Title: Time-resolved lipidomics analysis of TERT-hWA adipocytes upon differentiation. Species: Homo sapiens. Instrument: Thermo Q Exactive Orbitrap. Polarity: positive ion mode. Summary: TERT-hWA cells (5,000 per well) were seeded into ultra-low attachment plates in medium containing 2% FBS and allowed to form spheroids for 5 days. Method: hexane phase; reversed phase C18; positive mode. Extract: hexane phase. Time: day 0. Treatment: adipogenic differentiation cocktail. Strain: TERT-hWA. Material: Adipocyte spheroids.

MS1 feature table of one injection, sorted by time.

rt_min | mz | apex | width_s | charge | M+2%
33.96 | 446.766 | 9.9e3 | 71 | - | -
33.96 | 302.922 | 9.0e3 | 41 | - | -
33.96 | 504.747 | 9.0e3 | 55 | - | -
33.96 | 337.891 | 8.8e3 | 22 | - | -
33.96 | 316.003 | 8.4e3 | 38 | - | -
34.01 | 696.788 | 1.1e4 | 74 | - | -
34.01 | 313.162 | 8.2e3 | 25 | - | -
34.05 | 514.755 | 1.2e4 | 71 | - | -
34.05 | 260.002 | 8.8e3 | 60 | - | -
34.05 | 290.285 | 8.5e3 | 16 | - | -
34.10 | 600.673 | 1.1e4 | 63 | - | -
34.10 | 282.192 | 1.1e4 | 79 | - | -
34.10 | 282.171 | 1.0e4 | 71 | - | -
34.10 | 342.265 | 8.6e3 | 22 | - | -
34.14 | 397.877 | 1.6e4 | 85 | - | -
34.14 | 550.788 | 1.2e4 | 96 | - | -
34.14 | 636.703 | 1.1e4 | 41 | - | -
34.14 | 315.909 | 1.1e4 | 63 | - | -
34.14 | 448.827 | 1.0e4 | 19 | - | -
34.14 | 516.699 | 9.2e3 | 44 | - | -
34.14 | 446.277 | 9.2e3 | 22 | - | -
34.19 | 414.776 | 1.0e4 | 27 | - | -
34.19 | 455.803 | 1.0e4 | 11 | - | -
34.19 | 568.716 | 9.9e3 | 60 | - | -
34.19 | 418.281 | 9.3e3 | 41 | - | -
34.19 | 345.861 | 8.6e3 | 38 | - | -
34.23 | 464.287 | 1.0e4 | 57 | - | -
34.23 | 329.889 | 9.7e3 | 57 | - | -
34.23 | 390.286 | 9.3e3 | 25 | - | -
34.28 | 453.801 | 1.0e4 | 68 | - | -
34.28 | 702.744 | 1.0e4 | 35 | - | -
34.32 | 293.211 | 9.4e3 | 63 | - | -
34.32 | 372.239 | 9.2e3 | 68 | - | -
34.37 | 360.906 | 1.1e4 | 25 | - | -
34.37 | 610.186 | 1.0e4 | 22 | - | -
34.37 | 274.238 | 9.0e3 | 65 | - | -
34.37 | 294.207 | 7.9e3 | 22 | - | -
34.41 | 312.218 | 1.2e4 | 101 | - | -
34.41 | 342.228 | 1.1e4 | 90 | - | -
34.41 | 328.285 | 1.1e4 | 25 | - | -
34.41 | 386.254 | 1.0e4 | 63 | - | -
34.46 | 582.743 | 1.3e4 | 85 | - | -
34.46 | 310.202 | 1.0e4 | 85 | - | -
34.46 | 306.264 | 1.0e4 | 52 | - | -
34.46 | 276.233 | 9.4e3 | 25 | - | -
34.46 | 364.862 | 8.3e3 | 14 | - | -
34.50 | 271.227 | 1.1e4 | 19 | - | -
34.50 | 336.852 | 9.0e3 | 19 | - | -
34.55 | 362.254 | 1.2e4 | 87 | - | -
34.60 | 776.748 | 9.2e3 | 38 | - | -
34.60 | 282.192 | 8.0e3 | 11 | - | -
34.64 | 476.308 | 1.0e4 | 52 | - | -
34.69 | 338.233 | 9.8e3 | 52 | - | -
34.69 | 464.287 | 8.4e3 | 22 | - | -
34.73 | 329.325 | 9.7e3 | 16 | - | -
